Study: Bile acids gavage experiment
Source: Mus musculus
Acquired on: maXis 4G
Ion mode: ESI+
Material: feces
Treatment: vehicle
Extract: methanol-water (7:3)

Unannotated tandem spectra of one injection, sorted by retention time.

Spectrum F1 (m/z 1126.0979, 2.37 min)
1122.8855 (0.07), 1122.4066 (0.06), 922.0107 (0.18), 694.2394 (0.06), 232.1092 (0.05), 230.0756 (0.31), 206.0983 (0.04), 205.0973 (1.00), 189.0702 (0.15), 188.0678 (0.53)

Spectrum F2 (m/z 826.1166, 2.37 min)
623.0262 (0.12), 622.0250 (1.00), 544.2382 (0.05), 315.1297 (0.05), 230.0808 (0.07), 205.0959 (0.13), 189.0838 (0.05), 188.0714 (0.30), 163.0642 (0.05), 146.0580 (0.05)

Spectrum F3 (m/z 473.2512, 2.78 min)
297.1058 (0.15), 246.1433 (0.10), 228.1311 (0.08), 201.1206 (0.40), 200.1387 (0.11), 187.0695 (0.08), 178.0718 (1.00), 148.0395 (0.08), 129.1015 (0.09), 101.0704 (0.09)

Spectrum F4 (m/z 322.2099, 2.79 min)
322.2124 (0.26), 280.2035 (0.18), 278.2196 (0.38), 276.2039 (0.10), 236.1833 (0.10), 235.1789 (0.42), 234.1939 (0.09), 219.1807 (0.12), 151.1225 (1.00), 150.1143 (0.10)

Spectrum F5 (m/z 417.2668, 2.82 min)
208.0573 (0.54), 199.1442 (0.12), 173.0834 (0.10), 171.1460 (0.40), 163.0486 (0.12), 162.0518 (1.00), 130.0862 (0.10), 129.1024 (0.31), 110.0713 (0.23), 86.0989 (0.15)

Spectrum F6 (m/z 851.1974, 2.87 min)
807.9954 (0.07), 437.0986 (0.08), 333.1327 (0.05), 248.0541 (0.05), 231.0426 (0.17), 230.0407 (1.00), 208.0581 (0.13), 141.0661 (0.03)

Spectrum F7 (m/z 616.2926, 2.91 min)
384.1461 (0.13), 287.0969 (0.72), 243.1494 (0.12), 228.0913 (0.13), 218.1187 (0.18), 217.1170 (1.00), 215.1333 (0.15), 201.1282 (0.14), 172.0704 (0.17), 171.1137 (0.12)

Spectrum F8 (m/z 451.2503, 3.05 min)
348.1257 (0.25), 329.1466 (0.40), 311.1331 (0.35), 276.1512 (0.55), 258.1446 (0.40), 243.1323 (0.26), 240.0951 (0.55), 185.1295 (0.38), 157.1336 (1.00), 130.0858 (0.25)

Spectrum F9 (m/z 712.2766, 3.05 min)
370.1134 (0.04), 349.1317 (0.30), 348.1279 (1.00), 331.1223 (0.07), 330.1180 (0.53)

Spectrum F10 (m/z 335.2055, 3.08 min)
335.2035 (0.40), 290.2059 (0.17), 290.1852 (0.10), 289.1977 (1.00), 274.1902 (0.44), 191.1155 (0.10), 187.1040 (0.09), 172.0826 (0.09), 120.0817 (0.25), 110.0717 (0.15)

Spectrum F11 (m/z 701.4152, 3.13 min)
701.4219 (0.58), 456.2343 (0.21), 344.1631 (0.23), 343.1579 (1.00), 315.1656 (0.36), 244.0911 (0.37), 226.0807 (0.20), 213.1164 (0.23), 143.1150 (0.19), 136.0756 (0.22)

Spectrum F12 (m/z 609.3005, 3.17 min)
359.1157 (0.17), 329.1785 (0.21), 280.1354 (0.27), 279.1322 (1.00), 244.0921 (0.20), 201.1227 (0.32), 192.0679 (0.11), 182.0805 (0.14), 173.1268 (0.30), 101.0685 (0.16)

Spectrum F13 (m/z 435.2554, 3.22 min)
433.2795 (0.62), 382.1725 (0.51), 303.1033 (0.50), 227.0989 (1.00), 185.1657 (0.63), 177.1083 (0.68), 150.0946 (0.47), 143.1173 (0.46), 136.0738 (0.85), 129.0995 (0.52)

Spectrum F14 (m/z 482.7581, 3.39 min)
425.2121 (0.10), 277.1186 (0.13), 253.1390 (0.15), 215.1367 (0.47), 188.1439 (0.14), 187.1434 (1.00), 187.1084 (0.13), 136.0742 (0.19), 120.0798 (0.11), 86.0995 (0.17)

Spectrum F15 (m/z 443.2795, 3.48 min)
357.0968 (0.29), 297.0797 (0.19), 229.1518 (0.20), 206.1172 (1.00), 187.1428 (1.00), 159.0951 (0.16), 136.0784 (0.15), 116.0714 (0.17), 110.0715 (0.22), 101.0729 (0.15)

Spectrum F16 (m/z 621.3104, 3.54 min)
558.0121 (0.36), 540.0034 (1.00), 477.9906 (0.30), 415.9668 (0.17), 393.9746 (0.24), 279.1295 (0.16), 263.1375 (0.37), 215.1385 (0.16), 136.0760 (0.17), 86.0986 (0.16)

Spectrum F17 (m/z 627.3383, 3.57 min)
624.0106 (0.13), 299.1050 (0.11), 229.1511 (0.13), 217.1136 (1.00), 203.1074 (0.13), 201.1203 (0.11), 199.1793 (0.14), 199.1310 (0.13), 187.0952 (0.12), 183.0773 (0.11)

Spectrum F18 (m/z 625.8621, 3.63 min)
623.0298 (1.00), 622.0280 (0.40), 383.2634 (0.35), 363.1776 (0.47), 335.1807 (0.39), 270.1786 (0.67), 263.1369 (0.57), 245.1112 (1.00), 222.0960 (0.20), 215.1374 (0.23)

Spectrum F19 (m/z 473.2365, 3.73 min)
473.2419 (0.69), 456.2214 (0.14), 414.1874 (0.14), 315.1231 (0.39), 297.1111 (1.00), 256.1051 (0.14), 255.1012 (0.67), 223.0763 (0.16), 131.1296 (0.16), 114.1038 (0.38)

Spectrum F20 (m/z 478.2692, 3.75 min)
263.1354 (0.14), 216.1469 (0.08), 215.1375 (0.15), 188.1491 (0.20), 187.1437 (1.00), 142.1221 (0.08), 120.0817 (0.41), 116.0718 (0.21), 101.0745 (0.07), 86.0977 (0.09)

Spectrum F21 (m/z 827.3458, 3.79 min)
827.3514 (0.14), 577.2083 (0.12), 576.2012 (0.56), 575.2034 (1.00), 547.2014 (0.18), 412.1656 (0.08), 411.1546 (0.26), 295.0576 (0.11), 263.1452 (0.08), 253.1510 (0.11)

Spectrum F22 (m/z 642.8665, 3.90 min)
426.2298 (0.32), 409.2086 (0.44), 408.2228 (0.50), 313.1536 (0.28), 295.1427 (0.68), 263.1359 (0.28), 215.1398 (0.37), 212.1028 (1.00), 184.1046 (0.25), 116.0723 (0.32)

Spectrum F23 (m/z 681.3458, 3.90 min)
587.2911 (0.13), 530.3253 (0.14), 460.1848 (0.12), 417.2426 (0.16), 357.2097 (0.27), 304.1613 (0.23), 263.1381 (0.16), 231.1140 (0.69), 203.1202 (1.00), 175.1173 (0.17)

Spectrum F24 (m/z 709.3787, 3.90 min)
709.3850 (1.00), 555.3071 (0.09), 415.2213 (0.11), 307.1655 (0.09), 284.1518 (0.08), 268.1703 (0.11), 267.1714 (0.30), 187.1463 (0.10), 180.0979 (0.19), 147.1141 (0.10)

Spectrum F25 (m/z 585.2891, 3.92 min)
585.2894 (0.11), 541.2631 (0.05), 295.1651 (0.23), 251.1380 (0.07), 167.0534 (0.08), 166.0499 (1.00), 138.0553 (0.13), 122.0591 (0.09), 120.0826 (0.06), 116.0707 (0.05)

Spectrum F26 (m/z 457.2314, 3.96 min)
309.1750 (0.22), 292.1501 (0.10), 207.1147 (0.18), 206.1165 (1.00), 180.1013 (0.13), 144.1017 (0.28), 143.1189 (0.12), 136.0406 (0.11), 126.0905 (0.27), 107.0508 (0.25)

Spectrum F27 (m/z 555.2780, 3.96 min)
555.2795 (0.13), 511.2570 (0.12), 359.1937 (0.05), 265.1527 (0.15), 222.1251 (0.04), 221.1264 (0.11), 180.1013 (0.05), 137.0424 (0.09), 136.0396 (1.00), 120.0811 (0.06)

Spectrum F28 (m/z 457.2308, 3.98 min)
309.1803 (0.20), 292.1526 (0.15), 291.1664 (0.07), 207.1172 (0.11), 206.1162 (1.00), 180.1016 (0.12), 144.1013 (0.28), 143.1175 (0.10), 126.0918 (0.23), 107.0509 (0.08)

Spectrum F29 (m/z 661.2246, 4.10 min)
342.1475 (0.11), 333.1776 (0.24), 313.1122 (0.09), 296.0999 (0.27), 295.0956 (1.00), 294.2135 (0.09), 267.1022 (0.15), 206.1159 (0.13), 196.1376 (0.18), 168.1382 (0.14)

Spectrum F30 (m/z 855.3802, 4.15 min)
604.2371 (0.34), 603.2305 (1.00), 576.2448 (0.12), 575.2325 (0.19), 479.1831 (0.31), 440.1856 (0.12), 439.1829 (0.35), 323.0908 (0.37), 315.1307 (0.25), 254.1555 (0.12)
